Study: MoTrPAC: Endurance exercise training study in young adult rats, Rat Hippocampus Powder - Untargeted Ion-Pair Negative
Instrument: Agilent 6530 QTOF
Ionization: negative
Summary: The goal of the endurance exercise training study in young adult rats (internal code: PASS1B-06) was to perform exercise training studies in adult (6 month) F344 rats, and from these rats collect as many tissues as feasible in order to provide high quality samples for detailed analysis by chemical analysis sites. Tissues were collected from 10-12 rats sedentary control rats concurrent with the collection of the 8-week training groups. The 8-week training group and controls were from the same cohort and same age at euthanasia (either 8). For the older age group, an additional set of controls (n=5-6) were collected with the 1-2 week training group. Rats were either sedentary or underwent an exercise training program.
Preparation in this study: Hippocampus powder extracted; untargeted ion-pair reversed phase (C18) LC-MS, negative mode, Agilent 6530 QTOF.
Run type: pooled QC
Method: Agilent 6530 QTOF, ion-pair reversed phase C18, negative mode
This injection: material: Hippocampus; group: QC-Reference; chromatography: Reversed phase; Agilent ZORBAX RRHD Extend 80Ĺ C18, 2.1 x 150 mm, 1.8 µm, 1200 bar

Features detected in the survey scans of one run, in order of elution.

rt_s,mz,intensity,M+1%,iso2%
400,501.056,1.1e3,-,-
400,383.054,1.1e3,-,-
400,1038.935,1.1e3,-,-
400,118.928,1.1e3,-,-
401,329.112,2.4e3,-,-
401,525.081,2.0e3,-,-
401,411.115,1.5e3,-,-
401,367.090,1.4e3,-,-
401,583.064,1.1e3,-,-
403,405.097,1.6e3,-,-
404,99.926,1.4e3,-,-
404,549.166,1.1e3,-,-
405,171.006,3.5e3,-,-
405,422.998,2.8e3,-,-
405,1051.947,2.1e3,-,-
405,217.003,2.0e3,-,-
405,432.981,1.8e3,-,-
405,1037.932,1.8e3,-,-
405,350.976,1.4e3,-,-
405,648.200,1.2e3,-,-
406,59.014,2.1e3,-,-
406,395.004,2.0e3,-,-
406,365.004,1.6e3,-,-
406,477.007,1.5e3,-,-
406,514.982,1.5e3,-,-
406,401.022,1.4e3,-,-
406,603.035,1.3e3,-,-
406,503.000,1.1e3,-,-
406,566.962,1.1e3,-,-
407,467.028,1.8e3,-,-
407,549.029,1.7e3,-,-
407,521.031,1.5e3,-,-
407,559.007,1.5e3,-,-
407,464.990,1.3e3,-,-
407,546.987,1.3e3,-,-
407,507.072,1.2e3,-,-
407,543.009,1.0e3,-,-
408,297.036,2.8e3,-,-
408,439.029,2.7e3,-,-
408,185.043,2.0e3,-,-
408,491.031,1.9e3,-,-
408,483.022,1.8e3,-,-
408,585.026,1.2e3,-,-
408,482.100,1.2e3,-,-
408,527.044,1.1e3,-,-
408,531.125,1.1e3,-,-
409,423.067,4.6e3,-,-
409,515.065,4.4e3,-,-
409,513.088,4.4e3,-,-
409,445.047,3.6e3,-,-
409,565.057,3.4e3,-,-
409,469.059,3.4e3,-,-
409,543.081,3.3e3,-,-
409,563.131,2.9e3,-,-
409,495.079,2.8e3,-,-
409,471.039,2.7e3,-,-
409,367.055,2.5e3,-,-
409,639.117,2.2e3,-,-
409,426.078,2.1e3,-,-
409,583.034,2.1e3,-,-
409,425.033,1.9e3,-,-
409,160.999,1.9e3,-,-
409,427.014,1.8e3,-,-
409,555.072,1.8e3,-,-
409,413.057,1.7e3,-,-
409,599.096,1.6e3,-,-
409,677.128,1.5e3,-,-
409,311.073,1.5e3,-,-
409,551.048,1.4e3,-,-
409,552.105,1.4e3,-,-
409,376.977,1.3e3,-,-
409,539.086,1.1e3,-,-
409,675.044,1.1e3,-,-
409,537.049,1.1e3,-,-
409,162.997,1.1e3,-,-
409,633.098,1.1e3,-,-
410,619.111,4.8e3,34,60
410,513.084,4.8e3,-,-
410,393.075,3.3e3,-,-
410,305.055,3.2e3,-,-
410,683.142,3.0e3,-,-
410,391.035,2.4e3,-,-
410,511.047,2.1e3,-,-
410,517.067,2.1e3,-,-
410,533.063,1.9e3,-,-
410,263.007,1.8e3,-,-
410,519.102,1.8e3,-,-
410,641.093,1.5e3,-,-
410,701.116,1.5e3,-,-
410,434.349,1.3e3,-,-
410,478.981,1.3e3,-,-
410,446.997,1.2e3,-,-
410,300.984,1.2e3,-,-
410,429.045,1.1e3,-,-
410,369.047,1.1e3,-,-
410,368.987,1.0e3,-,-
411,1024.041,1.7e3,-,-
411,300.046,1.4e3,-,-
414,987.035,4.8e3,-,-
414,981.019,4.3e3,92,-
414,409.996,3.9e3,-,-
414,829.007,3.0e3,-,-
414,638.041,2.8e3,-,-
414,999.983,2.7e3,-,-
414,1062.013,2.4e3,-,-
414,1158.020,2.3e3,-,-
414,850.983,1.8e3,-,-
416,388.004,2.4e3,-,-
417,508.029,4.2e3,-,-
417,432.043,3.4e3,-,-
417,526.170,2.0e3,-,-
417,448.018,1.6e3,-,-
417,487.050,1.4e3,-,-
417,467.976,1.3e3,-,-
417,136.891,1.2e3,-,-
417,413.036,1.2e3,-,-
418,590.032,1.9e3,-,-
418,134.895,1.6e3,-,-
418,462.033,1.2e3,-,-
419,955.971,1.5e3,-,-
419,957.968,1.1e3,-,-
420,346.296,1.5e3,-,-
423,464.987,1.1e3,-,-
424,664.955,1.2e3,-,-
424,618.929,1.2e3,-,-
424,347.011,1.1e3,-,-
424,682.955,1.1e3,-,-
424,616.920,1.1e3,-,-
425,511.015,1.8e3,-,-
425,588.974,1.0e3,-,-
426,680.960,1.7e3,-,-
426,640.948,1.5e3,-,-
426,440.970,1.4e3,-,-
426,572.990,1.1e3,-,-
427,387.026,2.9e3,-,-
427,440.966,1.9e3,-,-
427,622.973,1.9e3,-,-
427,1052.949,1.2e3,-,-
428,704.975,1.3e3,-,-
428,358.944,1.1e3,-,-
428,593.018,1.0e3,-,-
429,600.956,1.5e3,-,-
431,1175.201,2.1e3,44,-
431,1153.220,2.1e3,41,-
431,842.072,1.9e3,-,-
431,778.037,1.5e3,-,-
432,766.086,1.9e3,45,-
432,924.076,1.9e3,-,-
432,572.115,1.6e3,-,-
432,816.035,1.5e3,-,-
432,884.049,1.4e3,-,-
432,805.038,1.3e3,-,-
432,969.185,1.2e3,-,-
432,962.600,1.2e3,-,-
432,882.024,1.1e3,-,-
433,698.077,4.4e3,30,48
433,802.029,4.1e3,30,-
433,576.031,3.9e3,23,36
433,1131.239,3.3e3,56,32
433,612.070,3.2e3,42,-
433,638.023,3.0e3,-,-
433,954.615,2.9e3,78,-
433,782.060,2.8e3,43,-
433,820.091,2.5e3,-,-
433,1012.631,2.3e3,101,-
433,1064.623,2.1e3,-,-
433,601.077,2.0e3,-,-
433,932.633,1.9e3,-,-
433,965.605,1.9e3,-,-
433,1023.622,1.6e3,80,-
433,804.045,1.5e3,-,-
433,365.136,1.5e3,-,-
433,1026.632,1.4e3,-,-
433,655.996,1.4e3,-,-
433,902.092,1.3e3,-,-
433,619.995,1.1e3,-,-
433,657.987,1.1e3,-,-
434,119.947,2.4e3,-,-
434,826.107,2.4e3,-,-
434,1028.246,1.8e3,-,-
434,904.583,1.7e3,-,-
434,568.054,1.5e3,-,-
434,808.045,1.5e3,-,-
434,800.025,1.3e3,-,-
434,117.929,1.3e3,-,-
434,841.981,1.1e3,-,-
435,730.088,1.3e3,-,-
435,718.023,1.1e3,-,-
436,829.081,1.1e3,-,-
437,234.976,2.1e3,-,-
437,638.972,1.1e3,-,-
439,61.989,4.7e3,-,-
439,416.982,1.9e3,-,-
439,474.969,1.9e3,-,-
439,374.993,1.7e3,-,-
440,983.995,2.4e3,-,-
440,507.974,1.6e3,-,-
440,219.978,1.2e3,-,-
441,59.014,2.9e3,-,-
441,589.981,1.4e3,-,-
441,322.045,1.2e3,-,-
442,217.003,4.2e3,-,-
442,425.971,2.1e3,-,-
442,390.000,1.5e3,-,-
442,483.961,1.5e3,-,-
442,472.005,1.1e3,-,-
444,593.020,1.5e3,-,-
444,429.014,1.2e3,-,-
444,710.996,1.2e3,-,-
444,640.951,1.1e3,-,-
444,464.987,1.0e3,-,-
445,398.982,2.3e3,-,-
445,614.999,1.8e3,-,-
445,628.991,1.8e3,-,-
445,669.005,1.6e3,-,-
445,526.975,1.2e3,-,-
445,621.002,1.1e3,-,-
446,539.001,1.5e3,-,-
446,506.003,1.1e3,-,-
447,482.983,2.1e3,-,-
448,1051.946,2.1e3,-,-
448,511.016,1.8e3,-,-
448,656.977,1.2e3,-,-
448,608.981,1.1e3,-,-
449,532.994,2.0e3,-,-
449,442.966,1.1e3,-,-
450,244.998,1.4e3,-,-
450,614.990,1.2e3,-,-
450,497.020,1.2e3,-,-
450,431.014,1.1e3,-,-
451,187.981,2.0e3,-,-
451,524.971,1.8e3,-,-
451,452.992,1.3e3,-,-
451,642.942,1.1e3,-,-
452,87.009,1.9e3,-,-
452,99.926,1.9e3,-,-
452,508.981,1.6e3,-,-
452,425.000,1.6e3,-,-
452,466.983,1.4e3,-,-
452,606.978,1.3e3,-,-
452,213.001,1.3e3,-,-
452,448.995,1.2e3,-,-
452,437.001,1.0e3,-,-
452,666.962,1.0e3,-,-
453,350.110,2.8e3,-,-
453,524.982,1.6e3,-,-
453,409.003,1.5e3,-,-
453,548.988,1.5e3,-,-
453,103.004,1.4e3,-,-
453,464.996,1.4e3,-,-
453,197.007,1.3e3,-,-
453,459.007,1.2e3,-,-
453,602.947,1.1e3,-,-
453,576.991,1.1e3,-,-
454,171.987,2.3e3,-,-
454,450.991,1.6e3,-,-
454,507.001,1.2e3,-,-
454,415.013,1.0e3,-,-
455,615.000,1.4e3,-,-
455,590.982,1.2e3,-,-
455,648.962,1.1e3,-,-
456,572.988,1.4e3,-,-
456,518.949,1.4e3,-,-
457,141.017,3.3e3,-,-
457,497.008,1.5e3,-,-
457,648.199,1.4e3,-,-
457,551.030,1.3e3,-,-
457,382.011,1.2e3,-,-
457,549.023,1.2e3,-,-
457,476.963,1.1e3,-,-
458,662.989,2.2e3,-,-
458,540.972,1.8e3,-,-
458,425.972,1.5e3,-,-
458,955.971,1.4e3,49,-
458,582.959,1.3e3,-,-
458,464.987,1.3e3,-,-
458,646.957,1.3e3,-,-
458,686.976,1.1e3,-,-
459,480.985,4.7e3,23,42
459,214.181,3.4e3,-,-
459,454.174,3.0e3,-,-
459,522.969,2.3e3,-,-
459,545.013,2.2e3,-,-
459,536.176,2.0e3,-,-
459,680.961,2.0e3,-,-
459,556.971,2.0e3,-,-
459,100.934,2.0e3,-,-
459,593.020,1.7e3,-,-
459,472.146,1.6e3,-,-
459,497.001,1.5e3,-,-
459,627.016,1.2e3,-,-
459,742.170,1.2e3,-,-
459,223.020,1.2e3,-,-
460,498.984,3.5e3,21,-
460,296.184,2.8e3,-,-
460,580.986,2.6e3,43,-
460,372.171,2.3e3,-,-
460,622.975,2.0e3,-,-
460,669.005,2.0e3,39,-
460,347.011,1.6e3,-,-
460,456.996,1.5e3,-,-
460,429.014,1.4e3,-,-
460,542.191,1.2e3,-,-
460,119.035,1.2e3,-,-
460,558.974,1.1e3,-,-
460,746.966,1.0e3,-,-
460,618.176,1.0e3,-,-
461,562.986,2.3e3,-,-
461,424.001,1.4e3,-,-
461,176.988,1.2e3,-,-
461,640.944,1.1e3,-,-
461,554.148,1.1e3,-,-
462,511.018,2.4e3,23,-
462,378.187,2.0e3,-,-
462,710.991,1.5e3,35,-
462,704.977,1.3e3,-,-
462,654.148,1.2e3,-,-
462,722.947,1.1e3,-,-
462,484.975,1.0e3,-,-
463,132.924,3.4e3,-,-
463,604.974,2.4e3,-,-
463,440.969,2.2e3,-,-
463,299.006,2.1e3,-,-
463,578.165,1.8e3,-,-
463,131.945,1.7e3,-,-
463,660.167,1.2e3,-,-
463,496.161,1.2e3,-,-
464,469.029,3.9e3,19,-
464,340.994,3.2e3,-,-
464,598.959,2.5e3,28,-
464,516.955,2.3e3,34,-
464,143.991,1.8e3,-,-
464,551.032,1.6e3,-,-
464,646.970,1.4e3,-,-
464,664.961,1.3e3,-,-
464,620.999,1.1e3,-,-
465,381.009,4.3e3,-,-
465,387.026,3.5e3,-,-
465,628.993,2.5e3,-,-
465,546.991,1.9e3,-,-
465,460.191,1.9e3,-,-
465,305.023,1.6e3,-,-
465,467.024,1.6e3,-,-
465,390.144,1.3e3,-,-
465,465.987,1.2e3,-,-
465,219.977,1.2e3,-,-
466,507.976,1.6e3,-,-
466,476.143,1.1e3,-,-
466,299.159,1.1e3,-,-
466,434.952,1.1e3,-,-
467,483.960,1.3e3,-,-
467,457.150,1.2e3,-,-
467,390.000,1.1e3,-,-
470,184.877,1.1e3,-,-
471,182.879,3.4e3,-,-
472,352.130,2.1e3,-,-
472,170.910,1.5e3,-,-
472,354.128,1.3e3,-,-
473,167.932,2.6e3,-,-
473,188.898,1.4e3,-,-
475,428.972,2.1e3,-,-
475,993.082,1.9e3,-,-
475,502.999,1.5e3,-,-
476,669.046,4.9e3,23,-
476,345.010,2.9e3,-,-
476,405.032,1.7e3,-,-
476,427.013,1.6e3,-,-
476,420.997,1.6e3,-,-
476,691.027,1.5e3,-,-
476,429.988,1.5e3,-,-
476,606.983,1.4e3,-,-
476,1015.061,1.3e3,-,-
476,509.015,1.3e3,-,-
476,971.103,1.2e3,-,-
476,769.989,1.0e3,-,-
477,754.024,2.0e3,31,-
477,492.983,1.6e3,-,-
477,422.954,1.1e3,-,-
477,498.983,1.0e3,-,-
479,524.980,1.2e3,-,-
481,671.076,1.2e3,-,-
482,347.040,3.9e3,17,-
482,447.028,1.4e3,-,-
482,686.084,1.4e3,-,-
482,432.017,1.1e3,-,-
483,362.050,4.0e3,-,-
483,710.097,3.8e3,-,-
483,725.109,2.5e3,-,-
483,695.086,1.5e3,-,-
483,817.058,1.3e3,-,-
484,732.079,1.9e3,-,-
484,747.090,1.3e3,-,-
494,1037.932,2.8e3,-,-
494,955.973,1.2e3,-,-
502,469.028,1.2e3,-,-
503,507.974,1.3e3,-,-
504,589.977,1.2e3,-,-
505,116.928,1.7e3,-,-
508,59.014,2.4e3,-,-
512,1191.102,1.4e3,59,-
